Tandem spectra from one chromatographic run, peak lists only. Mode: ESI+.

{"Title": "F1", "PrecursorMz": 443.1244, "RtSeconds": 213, "mz_values": [177.041,267.002,298.934,312.958,312.982,312.999,325.971,326.968,372.987,383.065], "intensity_values": [6.28,3.86,8.16,37.57,8.35,40.58,4.26,100.00,43.31,27.71]}

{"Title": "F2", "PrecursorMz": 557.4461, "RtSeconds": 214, "mz_values": [112.025,131.003,199.136,223.049,245.160,315.952,323.226,341.303,371.218,371.237,372.227,375.989,378.290,378.791,388.964,389.972,397.255,415.274,420.048,480.106,497.241,557.443], "intensity_values": [1.44,3.57,1.61,7.40,11.79,1.91,37.65,3.23,1.33,1.23,2.63,6.27,100.00,14.29,2.91,2.87,2.28,17.61,1.22,1.40,3.16,83.35]}

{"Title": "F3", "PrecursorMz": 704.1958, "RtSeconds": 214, "mz_values": [207.031,223.065,252.989,267.000,281.053,314.335,341.017,355.067,371.104,429.089,446.961,460.942,460.971,506.973,520.951,520.981,564.971,565.011,567.004,580.957,669.160,704.198], "intensity_values": [7.59,15.62,7.20,21.72,26.54,9.03,21.94,100.00,54.83,55.08,13.15,13.96,17.81,54.35,50.34,10.33,9.41,9.41,8.08,19.54,13.17,77.54]}

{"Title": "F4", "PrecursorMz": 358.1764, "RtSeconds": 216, "mz_values": [88.112,91.053,152.069,165.081,196.919,215.020,229.042,247.052,340.360,341.095,341.301,341.984], "intensity_values": [2.03,1.24,4.01,1.11,2.43,1.27,3.23,2.73,5.60,100.00,1.60,1.60]}

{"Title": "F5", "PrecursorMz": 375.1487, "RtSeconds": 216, "mz_values": [73.049,256.959,267.273,270.982,285.287,300.933,312.995,314.948,315.061,326.974,328.953,328.969,341.308,359.318], "intensity_values": [3.56,13.35,20.42,78.81,28.12,28.88,22.09,80.76,7.39,44.09,49.10,81.98,100.00,15.78]}

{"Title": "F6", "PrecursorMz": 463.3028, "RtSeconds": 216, "mz_values": [104.991,137.015,268.981,314.992,326.969,326.983,329.250,329.263,342.010,343.003,358.060,381.298,386.936,386.997,400.974,401.010,402.984,403.286,430.092,445.376,460.941,463.300], "intensity_values": [6.38,2.47,6.92,5.00,16.17,5.73,8.30,2.55,5.20,5.21,3.99,100.00,6.23,4.15,7.04,14.09,19.78,30.37,2.92,2.97,9.06,36.99]}

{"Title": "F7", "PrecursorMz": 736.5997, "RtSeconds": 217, "mz_values": [223.049,245.159,267.269,268.272,323.226,341.306,342.309,343.313,359.318,360.321,361.324,376.344,377.349,378.291,378.349,378.792,397.266,415.274,555.665,557.445,557.946,736.599], "intensity_values": [1.63,5.74,2.04,1.65,9.20,9.74,12.85,6.91,10.17,16.43,10.35,5.41,8.28,98.68,6.40,15.87,1.22,6.13,1.47,100.00,42.87,16.85]}

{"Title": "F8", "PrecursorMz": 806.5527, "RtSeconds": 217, "mz_values": [181.954,184.073,338.202,341.307,412.242,448.216,650.439,678.501,696.509,706.462,718.469,752.536,770.546,771.546,772.554,788.549,806.548], "intensity_values": [3.82,12.15,2.65,1.83,1.60,26.15,2.15,1.82,1.40,0.59,0.77,2.05,7.90,1.51,1.87,1.46,100.00]}

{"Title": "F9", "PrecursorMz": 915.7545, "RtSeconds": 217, "mz_values": [245.160,323.221,341.303,378.290,378.792,415.271,557.253,557.298,557.443,557.946,736.598,737.101,855.485,855.528,915.754], "intensity_values": [1.33,2.40,1.40,62.11,10.29,2.80,1.20,1.26,100.00,34.89,25.42,14.56,1.01,1.65,4.89]}

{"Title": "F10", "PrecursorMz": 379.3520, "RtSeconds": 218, "mz_values": [57.073,58.076,71.088,81.072,85.101,95.086,96.089,97.100,110.104,252.269,268.273,269.274,270.277,286.282,287.282,288.292,342.311,343.311,344.314,361.321,362.326,379.350], "intensity_values": [2.52,1.50,1.58,1.28,1.34,1.72,1.60,1.99,1.59,1.82,8.90,3.95,10.07,1.24,1.86,2.66,17.37,6.47,100.00,2.50,63.23,15.41]}

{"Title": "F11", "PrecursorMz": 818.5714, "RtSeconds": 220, "mz_values": [323.226,397.263,415.273,459.288,460.259,663.523,681.533,755.573,756.575,758.577,815.957,818.567], "intensity_values": [20.34,6.96,1.33,0.72,71.78,2.52,2.59,6.45,1.14,0.72,0.84,100.00]}

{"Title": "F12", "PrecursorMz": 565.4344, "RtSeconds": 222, "mz_values": [313.986,326.968,327.966,329.966,330.959,331.979,338.203,341.304,370.004,385.780,386.048,386.276,386.963,387.977,388.970,400.997,404.061,412.245,430.249,431.229,445.063,565.432], "intensity_values": [39.40,76.95,100.00,39.70,43.95,18.86,35.96,24.79,28.76,22.60,15.06,33.91,24.89,42.29,15.88,16.13,16.19,28.03,43.75,23.89,21.84,56.54]}

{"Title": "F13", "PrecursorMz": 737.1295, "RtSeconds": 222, "mz_values": [223.048,245.159,268.271,323.227,341.304,342.307,343.311,359.316,360.320,361.322,376.345,377.094,377.346,378.290,378.352,378.791,379.294,415.272,416.276,557.444,557.946,558.446], "intensity_values": [2.04,4.11,1.33,7.50,5.92,4.95,4.26,5.11,9.15,6.70,3.73,1.65,5.95,64.45,3.07,60.79,5.23,4.35,1.27,42.75,100.00,17.08]}

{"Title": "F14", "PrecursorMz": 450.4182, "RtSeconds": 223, "mz_values": [59.063,60.065,60.084,89.061,133.086,149.022,151.097,281.053,312.985,326.968,328.981,331.000,341.055,347.317,349.005,381.298,387.969,391.292,415.334,433.110,433.389,450.416], "intensity_values": [95.17,13.42,16.51,5.26,6.43,7.87,20.42,6.50,11.02,81.49,7.93,4.67,9.18,100.00,4.08,13.87,4.74,8.65,6.12,14.90,36.62,43.01]}

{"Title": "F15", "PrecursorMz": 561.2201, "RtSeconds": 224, "mz_values": [111.117,312.988,323.225,326.967,328.983,330.998,344.979,346.989,349.006,373.046,386.974,391.055,415.091,433.100,441.095,487.229,501.167,561.223], "intensity_values": [1.61,16.67,1.06,100.00,15.38,6.13,1.52,1.10,1.80,10.37,2.38,3.95,1.23,9.16,1.10,1.41,1.94,13.72]}

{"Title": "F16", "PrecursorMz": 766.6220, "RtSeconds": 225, "mz_values": [113.136,149.024,167.035,261.150,279.161,366.323,376.320,381.297,382.298,391.286,407.318,408.313,472.248,520.972,581.554,706.443,749.481,749.506], "intensity_values": [1.93,21.35,6.40,3.71,8.39,1.44,1.11,1.94,2.38,100.00,4.91,9.69,1.06,1.41,1.17,1.17,1.09,1.57]}

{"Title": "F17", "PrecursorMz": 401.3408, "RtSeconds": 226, "mz_values": [88.115,89.113,95.090,97.067,177.129,252.997,254.963,266.996,268.978,271.211,272.153,296.960,312.957,326.969,327.215,328.962,341.026,341.099,359.087,369.242,383.330,401.342], "intensity_values": [5.52,2.93,3.03,4.08,3.10,5.77,3.31,2.54,16.75,3.41,3.42,2.68,2.75,39.67,4.68,5.64,7.65,11.96,4.42,3.98,21.01,100.00]}

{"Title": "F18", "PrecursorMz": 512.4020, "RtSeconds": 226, "mz_values": [133.082,155.071,315.324,323.335,326.985,327.209,333.302,361.346,363.332,379.349,379.364,389.340,407.366,421.370,431.361,435.070,449.367,459.350,467.374,477.358,477.378,495.372], "intensity_values": [13.45,17.58,31.69,24.68,22.34,75.02,10.02,10.43,32.71,15.85,26.35,29.78,23.54,100.00,11.40,17.17,56.52,20.58,43.02,34.49,11.99,88.55]}

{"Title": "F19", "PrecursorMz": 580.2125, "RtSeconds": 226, "mz_values": [194.995,249.077,298.941,307.118,312.952,312.990,326.966,328.963,330.981,370.939,372.992,384.979,386.971,388.968,400.978,443.072,461.087,501.116,503.128,545.187,563.192,563.251], "intensity_values": [5.07,3.25,5.33,10.78,18.55,3.12,15.19,12.90,2.41,5.22,43.41,2.47,100.00,2.98,2.99,35.06,4.79,4.88,35.33,2.50,4.04,4.04]}

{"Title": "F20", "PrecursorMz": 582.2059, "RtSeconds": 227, "mz_values": [88.113,300.934,328.967,330.970,370.938,372.927,372.979,373.989,374.987,386.968,387.967,388.969,400.994,402.965,431.029,445.065,449.036,491.112,505.126,509.103,565.167,582.199], "intensity_values": [6.60,4.14,6.68,3.50,3.71,4.13,3.31,8.07,17.99,100.00,6.56,45.26,3.00,12.57,10.44,21.53,13.18,5.08,21.33,5.31,3.56,22.86]}

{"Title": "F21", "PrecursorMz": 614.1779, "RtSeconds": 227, "mz_values": [207.030,223.065,267.004,281.054,297.080,341.012,355.071,357.084,371.106,386.968,429.089,446.937,446.978,460.945,462.991,477.007,489.077,520.950,520.965,522.941,534.970,577.110], "intensity_values": [16.91,12.46,19.75,17.32,5.48,21.69,100.00,9.01,30.18,14.06,53.96,10.08,9.84,12.79,11.97,8.68,15.82,12.70,7.26,5.45,19.30,7.64]}

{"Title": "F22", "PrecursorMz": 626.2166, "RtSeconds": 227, "mz_values": [386.935,386.971,388.963,401.696,402.963,404.982,416.974,446.967,447.019,447.040,460.952,460.993,461.952,475.078,489.012,489.069,489.096,507.086,549.129,564.233,609.189,626.220], "intensity_values": [16.70,100.00,4.72,3.00,93.12,13.38,1.83,16.49,13.20,1.90,29.98,1.93,2.57,1.96,2.65,18.58,3.64,11.36,30.76,2.84,11.08,24.34]}

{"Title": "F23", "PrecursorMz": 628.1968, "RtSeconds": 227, "mz_values": [73.047,149.045,207.033,223.064,267.000,281.053,297.085,341.019,355.072,371.102,388.969,404.965,429.089,445.122,446.975,460.951,462.960,520.956,593.155,611.151,611.181,628.196], "intensity_values": [2.91,2.06,8.04,24.61,23.00,19.82,6.75,18.23,99.27,100.00,6.12,5.28,13.45,29.30,12.90,6.37,2.19,3.29,7.14,2.71,4.29,70.61]}

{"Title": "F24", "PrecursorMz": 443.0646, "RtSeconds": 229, "mz_values": [73.051,179.000,198.960,252.957,252.988,268.975,298.935,312.952,312.989,323.222,326.968,328.972,338.996,364.910,372.991,373.028,382.960,383.061,383.286,386.969,401.073,443.070], "intensity_values": [4.60,4.80,2.53,2.85,4.28,4.42,34.91,100.00,7.93,5.65,93.70,4.07,8.26,4.28,53.71,2.60,3.51,5.27,3.51,15.88,4.49,54.79]}

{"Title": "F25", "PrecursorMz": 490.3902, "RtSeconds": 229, "mz_values": [55.058,83.087,100.113,149.023,252.947,267.001,268.979,282.994,286.988,301.042,304.998,311.027,312.988,329.036,343.089,371.082,389.095,391.287,413.130,431.141,473.187,490.388], "intensity_values": [1.75,5.17,61.13,2.05,2.45,1.68,70.56,0.96,22.31,1.11,1.82,6.56,1.40,6.92,0.96,8.54,0.72,3.45,15.33,1.84,9.78,100.00]}

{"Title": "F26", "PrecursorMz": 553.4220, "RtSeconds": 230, "mz_values": [59.064,184.075,323.225,326.968,327.963,328.967,329.964,386.971,387.976,388.012,397.265,400.988,401.985,416.038,433.239,476.099,493.196,493.246,493.277,493.359,536.157,553.414], "intensity_values": [9.14,3.06,4.14,3.14,4.40,3.94,7.97,2.39,12.83,4.62,3.98,3.13,22.46,9.12,4.07,2.46,3.38,3.28,4.05,5.59,5.63,100.00]}

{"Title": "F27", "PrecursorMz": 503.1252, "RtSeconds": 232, "mz_values": [296.914,298.931,312.941,312.987,326.957,326.980,328.965,370.919,370.938,370.969,372.980,372.998,384.964,386.971,424.908,440.850,443.063,443.085,443.288,461.078,503.126], "intensity_values": [1.93,1.94,11.57,3.97,19.26,7.43,2.03,12.95,27.00,1.08,11.19,9.75,2.20,100.00,2.31,4.71,12.19,1.18,1.18,12.04,34.79]}

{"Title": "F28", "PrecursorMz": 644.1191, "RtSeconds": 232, "mz_values": [446.932,459.281,460.952,462.949,504.929,506.921,506.976,518.921,518.945,520.953,522.946,522.971,524.994,536.964,565.020,567.010,567.039,567.065,580.954,608.987,627.097,644.114], "intensity_values": [10.54,6.57,7.85,9.61,3.04,1.52,28.54,2.88,1.54,100.00,1.24,4.85,4.14,1.57,2.68,1.61,6.88,1.61,1.63,4.79,9.89,16.72]}

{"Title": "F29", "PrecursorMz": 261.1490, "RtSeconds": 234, "mz_values": [98.976,99.983,139.999,140.039,141.002,141.045,158.992,159.006,159.035,160.038,177.066,200.075,201.067], "intensity_values": [100.00,35.89,50.48,5.10,10.23,10.23,10.86,3.62,28.98,42.81,15.29,8.13,48.85]}

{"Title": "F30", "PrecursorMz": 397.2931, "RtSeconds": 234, "mz_values": [59.063,88.110,102.131,137.152,155.027,155.033,173.033,173.044,285.166,316.989,323.148,323.227,336.972,397.293], "intensity_values": [1.08,7.91,5.68,1.64,3.50,14.61,5.55,24.02,29.66,2.50,7.57,22.73,10.31,100.00]}

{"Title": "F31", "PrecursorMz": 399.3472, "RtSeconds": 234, "mz_values": [57.074,88.114,98.976,101.098,102.138,111.040,129.053,199.055,199.071,256.964,268.979,299.160,299.174,326.959,326.977,338.968,354.333,399.351], "intensity_values": [9.63,17.95,9.51,12.81,3.22,13.43,3.62,13.49,69.04,45.97,47.05,100.00,27.57,89.73,47.74,64.52,36.00,6.37]}

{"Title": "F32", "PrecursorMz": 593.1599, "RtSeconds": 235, "mz_values": [221.092,266.997,281.051,326.956,326.975,327.957,327.970,344.000,355.073,371.100,386.958,386.986,400.061,442.108,593.166], "intensity_values": [12.10,17.72,36.38,24.52,26.98,19.30,100.00,15.09,56.20,5.22,37.35,21.34,16.27,42.77,26.42]}

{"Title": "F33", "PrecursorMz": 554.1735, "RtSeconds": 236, "mz_values": [221.086,223.065,267.003,281.047,341.017,355.071,385.309,386.978,400.986,402.980,403.002,403.024,429.090,447.103,448.994,449.954,460.953,475.042,491.114,537.093,537.157,537.368], "intensity_values": [9.12,7.01,9.69,13.26,14.16,100.00,4.86,4.82,22.74,11.61,4.03,3.73,25.90,13.98,7.87,10.51,6.65,20.76,3.66,3.83,5.74,8.62]}

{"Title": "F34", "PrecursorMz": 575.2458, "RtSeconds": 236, "mz_values": [59.066,268.975,268.989,269.974,269.985,287.992,326.969,441.127,449.985,493.819,495.989,540.422,575.254], "intensity_values": [11.03,8.97,12.98,13.48,13.48,9.28,54.39,20.09,4.35,9.11,15.22,12.71,100.00]}

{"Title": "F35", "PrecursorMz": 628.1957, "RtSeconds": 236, "mz_values": [73.049,149.044,207.032,223.064,241.073,266.999,281.052,297.084,341.020,355.071,371.103,389.111,429.089,445.121,446.973,460.954,491.036,506.975,551.095,593.159,611.171,628.195], "intensity_values": [2.67,1.42,9.42,27.00,3.15,25.61,23.91,7.79,20.54,100.00,99.37,1.98,18.04,31.62,18.96,6.51,3.07,1.71,1.81,8.00,5.49,62.16]}

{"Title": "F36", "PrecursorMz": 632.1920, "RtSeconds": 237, "mz_values": [223.068,224.064,225.062,267.998,268.996,283.049,343.016,355.072,356.073,357.067,358.068,359.070,371.099,372.103,373.104,374.101,375.096,447.125,449.120,450.980,597.163,632.195], "intensity_values": [8.51,9.05,12.88,9.05,9.18,12.37,11.83,13.98,10.82,40.50,20.67,24.67,8.73,12.12,50.00,23.65,34.99,16.27,17.47,14.81,8.98,100.00]}

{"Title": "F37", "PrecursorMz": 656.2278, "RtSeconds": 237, "mz_values": [223.061,266.171,268.981,371.104,388.966,389.129,402.961,404.952,404.978,444.960,446.973,448.980,460.951,461.934,462.961,491.049,520.174,520.977,579.158,597.409,621.042,656.224], "intensity_values": [1.52,1.66,1.89,3.91,8.68,1.60,3.40,2.86,2.45,2.14,17.68,4.88,22.31,1.75,3.06,1.80,1.85,2.32,1.47,1.99,2.02,100.00]}

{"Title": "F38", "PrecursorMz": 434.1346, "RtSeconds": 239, "mz_values": [73.048,310.970,311.299,312.987,315.002,325.311,326.966,327.967,328.982,329.970,341.314,357.049,371.942,373.953,375.060,386.972,387.969,399.338,399.355,417.108,417.354,434.133], "intensity_values": [1.81,5.52,2.21,96.24,5.98,3.67,100.00,2.88,4.31,1.33,1.98,5.97,2.01,2.22,6.22,1.34,6.22,1.51,1.36,19.89,2.83,12.02]}

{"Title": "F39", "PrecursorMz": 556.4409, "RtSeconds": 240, "mz_values": [89.060,133.087,177.111,267.000,268.993,281.051,283.047,326.960,343.016,355.073,356.073,357.069,371.229,375.081,386.965,402.984,405.004,419.015,431.089,449.097,539.419,556.443], "intensity_values": [3.31,7.05,3.42,4.04,5.39,4.20,3.78,2.65,5.60,16.42,12.70,46.26,25.12,3.65,4.41,4.37,2.88,2.73,17.29,5.44,4.61,100.00]}

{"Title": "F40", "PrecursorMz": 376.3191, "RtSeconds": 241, "mz_values": [57.074,71.090,85.100,88.110,95.091,97.107,109.104,123.119,213.952,249.253,256.963,267.270,274.929,285.277,285.290,293.180,313.970,316.006,326.968,329.969,341.306,359.316], "intensity_values": [3.92,4.30,1.76,2.98,4.96,2.35,5.07,7.05,2.79,2.51,8.76,23.51,2.11,2.15,4.44,2.18,5.07,3.87,2.30,1.73,100.00,57.03]}

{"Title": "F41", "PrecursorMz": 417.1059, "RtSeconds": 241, "mz_values": [88.113,148.901,250.961,312.990,326.942,326.963,326.992,340.982,354.885,357.049,376.321,386.976,400.979,401.004], "intensity_values": [1.50,1.95,2.53,43.77,5.77,100.00,2.89,11.79,12.03,12.07,6.20,9.42,22.38,7.99]}

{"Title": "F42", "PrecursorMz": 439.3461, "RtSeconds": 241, "mz_values": [88.110,102.126,214.948,311.027,312.977,312.998,316.989,319.000,398.287,439.341], "intensity_values": [1.17,1.26,1.82,6.58,6.60,16.50,6.64,2.22,9.93,100.00]}

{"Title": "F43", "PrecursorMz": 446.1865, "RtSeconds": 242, "mz_values": [179.000,244.926,249.080,252.944,252.983,254.970,267.034,268.978,270.996,280.952,286.987,288.999,313.043,327.963,331.054,341.070,345.065,355.091,369.114,373.099,429.168,446.185], "intensity_values": [4.36,1.85,9.67,10.33,11.54,3.14,5.05,100.00,42.94,3.58,6.48,5.07,25.32,1.99,5.11,2.08,3.13,4.77,2.92,21.12,6.17,4.69]}

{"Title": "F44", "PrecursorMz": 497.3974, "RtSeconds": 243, "mz_values": [59.063,184.073,185.079,250.187,314.948,326.952,328.003,330.028,344.022,377.063,401.986,415.274,418.079,427.093,437.327,479.336], "intensity_values": [18.86,85.10,72.32,25.88,58.06,44.38,29.63,29.72,30.35,79.41,32.79,100.00,83.66,67.60,17.11,35.82]}

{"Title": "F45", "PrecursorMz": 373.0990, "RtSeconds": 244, "mz_values": [73.048,128.952,252.952,254.989,268.966,268.981,270.999,271.934,271.947,298.925,298.940,312.952,312.987,326.964,326.982,327.939,355.313,356.108,356.126], "intensity_values": [11.34,1.22,11.96,5.14,3.52,18.62,7.07,10.63,3.54,7.43,48.96,100.00,5.70,59.65,9.71,1.95,10.12,2.03,6.08]}

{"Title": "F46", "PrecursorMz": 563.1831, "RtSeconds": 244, "mz_values": [111.115,298.932,312.954,313.992,326.972,327.970,370.935,372.989,375.016,386.967,386.998,387.964,388.964,435.064,441.023,461.065,486.181,503.101,503.114,520.959,545.170,563.183], "intensity_values": [8.55,5.13,19.59,8.06,16.81,7.52,6.09,97.22,10.72,100.00,5.06,19.09,39.21,11.14,4.98,10.19,6.54,5.33,12.87,5.42,5.54,15.49]}

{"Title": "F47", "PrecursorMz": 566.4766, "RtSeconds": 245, "mz_values": [88.113,147.121,184.073,312.950,326.968,327.975,328.964,329.965,369.352,372.985,386.968,388.962,400.967,400.991,401.036,429.041,429.060,443.033,479.380,489.116,549.169,566.474], "intensity_values": [35.64,4.25,3.89,6.20,12.56,3.84,14.15,4.05,66.16,7.89,30.69,5.44,4.89,7.86,4.46,23.84,10.99,10.72,5.81,5.63,11.44,100.00]}

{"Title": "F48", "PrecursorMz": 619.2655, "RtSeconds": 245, "mz_values": [326.966,326.995,328.961,328.984,344.962,344.985,346.992,371.030,375.025,386.964,389.028,389.051,431.087,491.144,559.215,619.257], "intensity_values": [100.00,4.22,1.41,20.00,7.46,3.61,16.43,8.49,1.51,7.40,4.86,4.09,10.50,4.31,3.37,25.34]}

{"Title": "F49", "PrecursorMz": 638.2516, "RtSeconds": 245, "mz_values": [237.035,307.119,326.970,327.974,328.962,386.920,386.969,388.991,402.964,446.975,449.039,451.086,457.056,459.062,475.079,493.137,501.107,519.124,561.170,597.404,621.230,638.247], "intensity_values": [1.92,3.70,2.06,1.64,4.90,1.41,100.00,1.36,10.07,1.68,1.72,1.59,3.54,5.22,1.43,1.73,25.61,1.85,14.73,6.99,3.89,7.90]}

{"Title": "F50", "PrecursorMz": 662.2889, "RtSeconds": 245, "mz_values": [88.115,100.113,326.959,326.980,372.956,372.990,373.106,386.976,434.000,446.966,448.925,448.973,462.956,492.993,522.942,523.044,582.949,596.925,596.950,596.972,644.720,662.298], "intensity_values": [12.85,21.35,6.56,4.37,18.66,31.88,4.67,49.51,12.59,10.22,10.24,30.71,13.00,21.46,5.52,16.58,90.43,39.36,8.86,8.86,12.27,100.00]}

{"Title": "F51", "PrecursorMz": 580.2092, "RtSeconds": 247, "mz_values": [111.118,184.073,268.976,298.939,312.953,326.969,341.023,359.032,370.937,372.992,375.006,386.969,387.971,393.013,400.991,401.076,435.063,503.121,503.176,545.165,563.188,580.212], "intensity_values": [2.63,7.37,3.07,8.07,29.93,37.99,4.61,8.24,6.13,97.41,23.99,100.00,2.52,2.95,10.34,4.10,32.84,3.23,5.92,3.88,13.96,16.52]}

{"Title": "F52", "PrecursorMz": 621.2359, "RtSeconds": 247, "mz_values": [59.063,88.111,314.945,326.971,327.974,328.955,328.963,329.980,330.968,330.999,386.949,386.973,391.035,451.120,456.920,526.215,543.200,586.458,604.417,604.469,604.497,621.241], "intensity_values": [29.91,6.79,9.64,21.81,72.66,28.44,6.57,42.75,6.59,16.47,23.73,7.12,10.74,7.69,3.87,53.96,12.66,26.29,4.45,50.44,13.35,100.00]}

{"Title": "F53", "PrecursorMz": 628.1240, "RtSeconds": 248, "mz_values": [223.063,239.005,252.984,266.997,341.018,355.067,371.103,432.920,444.960,445.120,446.972,460.956,491.023,491.050,506.979,508.984,509.043,520.951,520.968,549.031,551.090,628.119], "intensity_values": [9.05,6.78,20.50,12.93,6.35,32.47,25.44,12.79,7.63,14.31,100.00,67.19,7.82,7.21,30.13,6.53,7.35,16.72,10.94,9.11,19.85,17.91]}

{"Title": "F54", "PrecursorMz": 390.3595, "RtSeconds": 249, "mz_values": [57.073,85.101,95.088,123.113,242.189,252.983,268.967,269.980,281.280,281.294,299.293,311.290,327.962,327.988,329.985,355.267,355.320,355.350,373.246,373.330,387.945,390.354], "intensity_values": [2.93,4.26,4.68,2.87,2.30,2.35,2.42,4.25,12.74,3.10,6.07,5.87,5.35,3.34,2.69,2.79,100.00,4.08,4.28,70.12,2.91,25.85]}

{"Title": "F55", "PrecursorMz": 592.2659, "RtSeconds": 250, "mz_values": [111.123,312.985,326.967,328.985,330.999,344.975,346.997,349.011,373.032,386.957,391.055,395.362,402.956,447.122,501.169,515.182,519.165,575.237,592.263], "intensity_values": [1.13,8.98,100.00,13.81,9.23,2.43,1.79,4.72,2.53,2.44,31.71,5.04,1.64,2.10,1.88,1.11,1.81,15.93,11.38]}

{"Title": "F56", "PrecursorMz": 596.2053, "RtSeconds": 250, "mz_values": [326.966,330.969,374.987,386.934,386.970,388.976,400.983,402.964,406.992,414.995,431.030,446.968,449.046,460.960,477.067,491.095,509.103,519.089,519.118,579.172,579.487,596.202], "intensity_values": [4.68,4.82,2.11,2.46,100.00,14.11,6.84,19.63,2.53,11.44,3.44,8.84,14.51,4.77,4.24,3.76,2.87,2.12,9.90,8.36,2.63,16.09]}

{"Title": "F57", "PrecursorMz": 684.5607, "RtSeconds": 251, "mz_values": [88.115,102.131,133.062,133.089,177.109,252.187,294.183,341.010,341.340,402.963,413.270,415.229,415.267,460.932,460.969,547.115,547.130,569.409,607.191,643.293,667.541,684.559], "intensity_values": [1.39,1.20,0.68,3.42,1.97,1.88,4.06,1.09,0.55,19.13,2.41,1.21,2.42,1.27,1.27,3.46,2.08,0.71,2.19,3.01,21.30,100.00]}

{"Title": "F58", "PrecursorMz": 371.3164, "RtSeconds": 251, "mz_values": [57.077,59.062,59.073,73.047,88.110,101.061,102.126,111.042,111.047,129.053,147.069,241.174,259.189,266.985,267.006,281.042,284.194,311.040,311.112,326.976,355.074,371.313], "intensity_values": [4.07,30.72,4.14,16.10,20.21,48.49,8.16,33.41,5.67,100.00,32.62,12.54,42.40,21.99,32.99,13.53,13.61,4.75,14.24,29.20,80.38,94.45]}

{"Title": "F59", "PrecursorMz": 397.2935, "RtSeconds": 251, "mz_values": [59.065,155.032,173.043,192.979,252.976,256.962,267.034,285.170,326.970,338.334,338.962,353.254,354.331,397.291], "intensity_values": [2.78,14.77,23.24,3.76,1.44,4.34,2.95,26.25,4.90,6.64,14.12,3.39,5.10,100.00]}

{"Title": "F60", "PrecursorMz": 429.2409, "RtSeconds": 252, "mz_values": [88.114,103.131,252.980,268.982,298.938,312.957,341.015,369.126,429.242], "intensity_values": [0.58,0.63,3.95,5.09,3.22,3.30,10.32,1.19,100.00]}

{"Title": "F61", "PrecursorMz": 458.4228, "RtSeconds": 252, "mz_values": [88.113,155.032,156.034,173.041,174.048,252.973,268.978,269.985,277.106,285.174,286.173,286.997,312.994,315.177,324.238,331.062,397.288,398.178,398.295,441.301,441.347,458.422], "intensity_values": [100.00,6.26,5.68,11.65,7.26,14.84,52.83,6.69,11.96,14.15,22.68,4.46,13.13,8.92,12.07,14.38,19.80,11.94,89.36,9.56,4.53,98.93]}

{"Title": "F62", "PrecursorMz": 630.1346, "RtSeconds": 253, "mz_values": [252.984,255.006,386.970,432.920,432.943,446.938,446.980,447.099,448.932,448.972,460.950,461.954,462.949,493.000,506.968,506.991,508.964,520.966,553.051,553.092,566.982,608.985], "intensity_values": [12.99,9.63,51.46,35.82,19.82,97.02,28.98,11.10,15.66,25.15,100.00,12.95,40.16,94.58,34.16,24.96,22.81,24.41,14.64,10.52,9.72,32.89]}

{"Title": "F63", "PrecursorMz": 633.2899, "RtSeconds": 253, "mz_values": [59.063,326.969,387.990,388.980,389.963,425.220,434.925,435.913,447.966,449.937,461.954,462.942,463.944,463.974,471.214,495.003,495.989,509.966,509.982,521.952,556.058,633.295], "intensity_values": [12.54,4.59,5.00,5.00,5.96,7.47,3.78,4.03,3.07,16.39,5.45,9.61,14.83,6.51,3.15,4.03,16.67,10.91,5.73,5.80,5.41,100.00]}

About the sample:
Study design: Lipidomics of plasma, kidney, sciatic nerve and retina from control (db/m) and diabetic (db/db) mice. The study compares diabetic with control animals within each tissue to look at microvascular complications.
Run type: pooled QC
Title: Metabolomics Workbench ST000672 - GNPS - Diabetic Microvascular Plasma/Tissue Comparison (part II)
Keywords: Metabolomics Workbench, ST000672, MS analysis
